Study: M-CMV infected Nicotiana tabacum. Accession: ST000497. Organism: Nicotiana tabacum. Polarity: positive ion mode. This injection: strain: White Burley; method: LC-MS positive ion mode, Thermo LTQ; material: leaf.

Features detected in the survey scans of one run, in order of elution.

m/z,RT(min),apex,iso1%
179.0,0.02,3.8e4,-
282.0,0.02,3.2e4,-
296.7,0.02,2.7e4,-
264.9,0.02,2.6e4,-
364.8,0.02,1.5e4,-
299.0,0.02,1.1e4,-
303.5,0.44,1.3e4,-
708.6,0.52,1.9e4,-
639.8,0.52,1.9e4,37
536.2,0.52,1.8e4,-
554.4,0.52,1.7e4,-
211.0,0.52,1.6e4,-
631.1,0.52,1.4e4,-
330.7,0.52,1.3e4,-
635.1,0.52,1.2e4,-
821.5,0.52,1.2e4,-
365.7,0.52,1.2e4,-
700.3,0.52,1.1e4,-
232.2,0.53,4.1e4,-
416.2,0.53,2.8e4,-
162.2,0.53,2.6e4,-
361.3,0.53,2.4e4,-
466.9,0.53,2.3e4,-
432.4,0.53,2.2e4,-
502.8,0.53,2.2e4,-
292.7,0.53,2.0e4,-
633.7,0.53,1.9e4,-
216.2,0.53,1.8e4,-
758.3,0.53,1.8e4,-
430.1,0.53,1.8e4,-
469.3,0.53,1.7e4,-
403.9,0.53,1.7e4,-
371.2,0.53,1.7e4,-
462.1,0.53,1.7e4,-
546.2,0.53,1.6e4,-
696.5,0.53,1.6e4,-
288.1,0.53,1.5e4,-
518.1,0.53,1.4e4,-
974.8,0.53,1.4e4,-
913.2,0.53,1.3e4,-
